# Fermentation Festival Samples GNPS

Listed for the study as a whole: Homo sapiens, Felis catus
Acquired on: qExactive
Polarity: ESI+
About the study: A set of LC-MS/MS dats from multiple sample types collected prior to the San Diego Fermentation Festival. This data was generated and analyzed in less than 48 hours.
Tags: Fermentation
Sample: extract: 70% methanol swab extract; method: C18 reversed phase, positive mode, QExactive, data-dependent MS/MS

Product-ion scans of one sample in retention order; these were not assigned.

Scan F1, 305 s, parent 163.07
m/z 105.0337 [100] 139.9819 [99] 119.0492 [35] 116.9663 [22]

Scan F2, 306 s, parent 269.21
m/z 251.2003 [100] 109.1014 [93] 133.1012 [75] 209.1896 [69] 169.1584 [61] 121.1012 [61] 135.1167 [52] 215.1793 [49] 233.1898 [48] 107.0858 [45] 127.1114 [39] 123.1166 [38] 149.1323 [36] 205.1947 [29] 147.1171 [29] 137.0958 [28] 119.0857 [28] 167.1425 [25] 141.0909 [22] 131.0854 [21] 153.1275 [19] 159.1168 [17] 165.1273 [17] 149.0960 [16] 125.0963 [15] 137.1323 [14] 105.0703 [14] 109.0648 [13]

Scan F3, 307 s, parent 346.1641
m/z 163.0751 [100] 149.0595 [73] 119.0492 [21] 105.0337 [8]

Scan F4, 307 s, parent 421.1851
m/z 221.0804 [100] 149.0231 [36] 421.1850 [27] 293.1375 [17] 111.0442 [15] 203.0699 [11] 239.0908 [11] 167.0336 [10] 275.1270 [8] 129.0546 [6] 201.1118 [4]

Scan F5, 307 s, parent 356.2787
m/z 142.1588 [100] 296.2577 [76] 356.2793 [28] 184.1693 [25] 261.2210 [20] 338.2686 [16] 278.2474 [15] 135.1168 [10] 121.1013 [10] 128.1433 [9] 279.2311 [8] 233.2262 [7] 109.1014 [7] 320.2579 [7] 167.1428 [7] 154.1223 [5] 107.0857 [5] 149.1325 [5] 314.2681 [4] 172.1326 [4] 137.1322 [4]

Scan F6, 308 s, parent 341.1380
m/z 163.0751 [100] 105.0337 [89] 296.2942 [56] 119.0494 [6] 149.0595 [6] 109.1014 [4]

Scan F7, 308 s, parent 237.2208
m/z 219.2104 [100] 237.2208 [86] 135.1168 [67] 121.1013 [59] 149.1324 [53] 109.1014 [47] 163.1479 [35] 109.0650 [33] 107.0857 [31] 123.1168 [29] 137.1322 [19] 111.0807 [15] 111.1170 [14] 177.1636 [12] 125.0960 [9] 139.1115 [8] 113.0963 [6] 151.1481 [6] 219.1748 [5]

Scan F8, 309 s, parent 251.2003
m/z 151.1116 [100] 137.0958 [100] 141.0909 [91] 109.1014 [73] 135.1167 [45] 121.1011 [45] 251.2004 [41] 107.0858 [29] 123.1166 [25] 233.1896 [22] 119.0857 [21] 111.0806 [21] 155.1065 [20] 133.1010 [19] 215.1788 [18] 149.1322 [17] 191.1780 [14] 195.1147 [13] 125.0960 [13] 159.1160 [11] 163.1108 [7] 113.0966 [7] 165.1270 [7] 123.0803 [6] 127.1119 [6] 233.1527 [6] 131.0852 [6] 153.1273 [6]

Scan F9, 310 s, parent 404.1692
m/z 149.0596 [100] 105.0337 [63] 221.0805 [17] 177.0542 [6]

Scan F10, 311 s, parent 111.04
m/z 111.0806 [100] 111.0442 [31] 111.0917 [29]

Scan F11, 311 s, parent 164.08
m/z 164.0786 [100] 106.0371 [33] 120.0526 [31] 140.9818 [25] 105.0339 [16] 119.0493 [8] 139.9821 [7] 117.9663 [6] 113.9636 [4] 116.9662 [4]

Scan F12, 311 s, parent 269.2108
m/z 155.1065 [100] 125.0961 [90] 141.1272 [50] 121.1012 [36] 251.2003 [35] 107.0858 [29] 109.1014 [29] 223.2051 [29] 135.1167 [27] 123.1169 [26] 233.1898 [23] 113.0962 [23] 135.0803 [22] 215.1791 [20] 205.1946 [20] 149.1322 [15] 191.1790 [12] 133.1010 [12] 149.0961 [11] 131.0855 [10] 153.1272 [10] 159.1168 [10] 119.0856 [8] 105.0701 [6] 163.1117 [6] 240.0466 [6] 137.0958 [6] 123.0806 [6]

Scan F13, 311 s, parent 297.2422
m/z 121.1012 [100] 109.1014 [91] 135.1167 [84] 107.0857 [70] 261.2209 [69] 279.2316 [69] 149.1322 [58] 123.1169 [55] 137.1323 [51] 141.1272 [42] 243.2104 [40] 155.1429 [35] 149.0959 [31] 111.0806 [30] 125.0961 [29] 173.1319 [28] 147.1167 [26] 133.1009 [25] 181.1582 [25] 131.0855 [24] 233.2256 [23] 159.1165 [22] 135.0803 [22] 195.1376 [21] 163.1113 [20] 151.1476 [20] 163.1476 [19] 119.0857 [19]

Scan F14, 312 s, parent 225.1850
m/z 197.1897 [100] 109.1013 [39] 105.0338 [36] 105.0701 [20] 123.1169 [19] 119.0490 [9] 165.1635 [8] 107.0857 [8] 133.1010 [8] 111.0808 [7] 197.0117 [7] 109.0652 [5] 225.1828 [4]

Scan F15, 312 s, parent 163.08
m/z 105.0337 [100] 139.9819 [11]

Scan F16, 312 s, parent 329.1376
m/z 163.0751 [100] 149.0596 [95] 119.0492 [31] 105.0338 [31]

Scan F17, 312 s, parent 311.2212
m/z 159.0802 [100] 293.2105 [80] 275.2000 [50] 247.2051 [42] 131.0854 [35] 243.1163 [29] 109.1014 [23] 107.0857 [23] 133.1010 [22] 125.0961 [18] 135.1165 [16] 121.1011 [16] 163.1116 [15] 149.0959 [14] 153.1272 [14] 119.0857 [13] 151.1117 [12] 105.0701 [12] 153.0908 [12] 261.1272 [11] 111.0444 [11] 123.1169 [11] 265.2160 [11] 195.1260 [10] 194.1258 [10] 229.1949 [10] 181.1223 [10] 123.0805 [10]

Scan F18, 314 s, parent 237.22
m/z 219.2105 [100] 237.2208 [100] 121.1012 [81] 135.1167 [80] 149.1323 [54] 109.1013 [49] 107.0857 [43] 123.1168 [40] 163.1477 [35] 137.1323 [27] 125.0598 [24] 113.0598 [22] 111.1168 [20] 177.1636 [15] 191.1790 [15] 111.0809 [14] 125.0959 [11] 139.1120 [9] 219.1745 [8] 149.0958 [7] 151.1477 [7] 153.1272 [7] 209.1895 [7] 219.1377 [7]

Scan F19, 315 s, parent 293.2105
m/z 293.2104 [100] 179.1428 [99] 149.0959 [58] 275.2000 [57] 163.1115 [42] 247.2054 [38] 125.0962 [37] 151.1115 [32] 109.1014 [21] 107.0858 [20] 131.0853 [20] 121.1012 [20] 177.1274 [20] 145.1008 [19] 109.0650 [19] 223.1326 [18] 165.1276 [17] 135.0802 [17] 105.0702 [16] 257.1891 [14] 135.1166 [14] 127.1118 [14] 229.1949 [14] 119.0856 [14] 111.0808 [14] 133.1010 [14] 137.0960 [13] 123.0803 [12]

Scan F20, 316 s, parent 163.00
m/z 105.0338 [100] 139.9820 [12]

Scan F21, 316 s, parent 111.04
m/z 111.0806 [100] 111.0918 [29] 111.0441 [29]

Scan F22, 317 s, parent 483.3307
m/z 429.2991 [100] 401.3045 [61] 109.0650 [55] 419.3149 [50] 447.3091 [49] 411.2889 [19] 383.2944 [14] 125.0960 [9] 465.3219 [9] 189.1118 [7] 321.2423 [7] 277.2163 [5] 393.2773 [5] 109.1014 [4]

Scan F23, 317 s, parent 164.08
m/z 106.0370 [100] 164.0785 [57] 105.0337 [44]

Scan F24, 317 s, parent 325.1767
m/z 156.9894 [100] 138.9789 [32] 213.0518 [20]

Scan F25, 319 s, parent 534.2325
m/z 105.0337 [100] 503.1369 [54] 163.0751 [53] 504.1402 [52] 106.0371 [17] 164.0785 [13] 505.1420 [12] 149.0595 [12] 197.0119 [10] 381.1003 [4]

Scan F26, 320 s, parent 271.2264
m/z 109.1013 [100] 123.1168 [75] 111.1170 [47] 217.1945 [41] 207.2103 [40] 121.1013 [39] 135.1166 [37] 137.1323 [34] 147.1167 [33] 133.1010 [32] 161.1320 [29] 107.0857 [19] 151.1480 [19] 271.2257 [18] 235.2054 [18] 119.0856 [17] 225.2210 [17] 175.1479 [15] 149.1323 [15] 139.1117 [14] 153.1267 [13] 165.1275 [11] 111.0805 [11] 137.0958 [11] 113.0962 [11] 105.0700 [10] 151.1115 [9] 253.2159 [9]

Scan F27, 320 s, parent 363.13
m/z 105.0338 [100] 163.0751 [33] 106.0371 [25] 197.0118 [17] 164.0784 [16] 215.0221 [6] 165.0804 [5] 198.0156 [5]

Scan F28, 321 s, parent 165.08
m/z 165.0808 [100] 107.0396 [90] 106.0371 [82] 105.0337 [77] 141.9780 [14]

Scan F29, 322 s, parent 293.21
m/z 293.2089 [100] 247.2051 [32] 125.0597 [20] 151.1115 [15] 275.1999 [14] 107.0857 [10] 193.1590 [9] 253.0159 [9] 149.0960 [9] 135.0805 [9] 212.9842 [9] 135.1167 [8] 181.0619 [8] 105.0700 [7] 130.9792 [7] 182.9736 [7] 109.1013 [7] 119.0855 [7] 123.0805 [7] 121.1012 [7] 141.1273 [7] 150.9838 [6] 149.0591 [6] 163.1118 [6] 153.0544 [6] 147.1164 [6] 131.0854 [5] 179.1429 [5]

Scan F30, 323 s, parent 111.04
m/z 111.0806 [100] 111.0442 [81] 111.0919 [27]

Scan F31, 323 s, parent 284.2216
m/z 207.1741 [100] 107.0857 [48] 189.1635 [18] 105.0701 [9] 133.1010 [7] 235.1687 [6]

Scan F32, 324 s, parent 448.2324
m/z 163.0751 [100] 149.0595 [43] 105.0337 [32]

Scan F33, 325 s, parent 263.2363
m/z 263.2365 [100] 245.2259 [89] 109.1013 [54] 123.1169 [32] 133.1010 [31] 147.1166 [30] 135.1169 [27] 121.1013 [27] 161.1322 [25] 149.1324 [23] 163.1480 [22] 119.0857 [20] 175.1480 [20] 107.0858 [17] 137.1325 [17] 165.1638 [16] 105.0700 [14] 179.1787 [14] 189.1631 [13] 151.1479 [10] 199.0636 [8] 177.1630 [7] 217.0741 [7] 219.2101 [7] 203.1794 [6]

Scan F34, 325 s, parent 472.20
m/z 149.0232 [100] 455.1693 [85] 369.0962 [65] 221.0805 [53] 217.0856 [23] 203.0699 [20] 383.1118 [18] 387.1070 [14] 289.1427 [13] 199.0752 [7] 235.0961 [6] 167.0336 [5]

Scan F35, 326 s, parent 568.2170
m/z 149.0595 [100] 105.0337 [14] 193.0857 [13]

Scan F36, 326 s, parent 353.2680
m/z 183.1376 [100] 169.1584 [68] 251.2362 [43] 109.1014 [33] 121.1012 [31] 107.0856 [23] 123.1168 [23] 135.1171 [21] 141.1272 [19] 153.1277 [19] 261.2209 [15] 105.0339 [15] 223.0938 [12] 353.2677 [12] 139.1115 [12] 149.1320 [10] 151.1480 [10] 147.1167 [9] 119.0856 [9] 133.1013 [9] 137.1325 [8] 233.2253 [8] 279.2317 [6] 163.1480 [5] 127.1114 [5] 105.0703 [5] 149.0952 [5] 335.1656 [5]

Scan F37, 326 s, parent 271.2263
m/z 113.0962 [100] 109.1012 [64] 217.1948 [43] 123.1166 [38] 133.1010 [38] 107.0857 [31] 127.1115 [26] 147.1163 [26] 161.1320 [25] 137.1320 [22] 121.1012 [22] 111.1170 [21] 119.0857 [21] 135.1164 [19] 225.2218 [17] 151.1480 [13] 235.2054 [13] 151.1115 [11] 207.2097 [11] 141.1272 [11] 105.0701 [10] 153.1271 [10] 175.1488 [9] 137.0958 [5] 165.1269 [5] 139.1116 [5] 149.1321 [5] 125.1325 [5]

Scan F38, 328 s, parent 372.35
m/z 105.0337 [100] 283.2625 [55] 163.0750 [36] 106.0371 [12] 239.0005 [7] 164.0786 [6] 372.3461 [5] 295.0255 [4]

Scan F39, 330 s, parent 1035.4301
m/z 693.2753 [100] 571.2390 [91] 387.1504 [28] 163.0750 [21] 405.1608 [17] 105.0337 [13] 589.2500 [12] 433.2400 [7]

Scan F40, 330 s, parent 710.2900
m/z 366.1388 [100] 367.1414 [93] 365.1354 [51] 368.1441 [49] 105.0337 [14] 163.0751 [14] 164.0786 [5]

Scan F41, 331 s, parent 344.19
m/z 164.0786 [100] 105.0337 [100] 163.0751 [98] 106.0371 [52]

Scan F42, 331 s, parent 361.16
m/z 163.0751 [100] 164.0785 [95] 105.0337 [53] 106.0370 [26]

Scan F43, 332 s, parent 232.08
m/z 105.0338 [100] 197.0119 [58] 215.0224 [20] 179.0012 [11] 163.0751 [7]

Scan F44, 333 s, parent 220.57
m/z 105.0337 [100] 163.0751 [24] 197.0119 [22] 179.0013 [9] 215.0223 [7]

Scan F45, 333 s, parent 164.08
m/z 106.0371 [100] 164.0785 [51] 105.0337 [43]

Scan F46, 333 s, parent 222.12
m/z 106.0371 [100] 105.0338 [93] 164.0786 [53] 199.0639 [18] 163.0751 [16] 217.0744 [13]

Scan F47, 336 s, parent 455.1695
m/z 221.0804 [100] 387.1067 [89] 149.0231 [84] 401.1223 [57] 297.0388 [39] 235.0959 [18] 217.0855 [17] 199.0751 [13] 203.0699 [9] 455.1699 [9] 289.1426 [8] 269.0440 [7] 167.0335 [7] 369.0959 [6] 185.0594 [6] 133.0858 [5]

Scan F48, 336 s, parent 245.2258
m/z 245.2259 [100] 161.1322 [34] 133.1011 [34] 147.1168 [29] 121.1013 [25] 119.0857 [24] 175.1480 [24] 163.1478 [19] 149.1324 [17] 189.1633 [17] 109.1014 [16] 135.1168 [15] 107.0857 [14] 105.0701 [12] 123.1169 [10] 203.1790 [8] 125.0963 [8] 189.1115 [4] 137.1321 [4] 161.0649 [2] 217.1950 [2] 177.1635 [2]

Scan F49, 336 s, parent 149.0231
m/z 149.0232 [100] 105.0337 [22] 121.0285 [18] 111.0443 [1]

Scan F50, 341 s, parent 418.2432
m/z 187.0234 [100] 169.0128 [68] 159.0286 [48] 141.0180 [45] 215.0182 [33] 123.0076 [11] 243.0858 [8] 225.0752 [8] 271.0806 [6]

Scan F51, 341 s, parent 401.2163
m/z 169.0129 [100] 187.0234 [99] 141.0180 [93] 159.0286 [74] 123.0077 [25] 215.0183 [13] 225.0753 [5] 197.0806 [4]
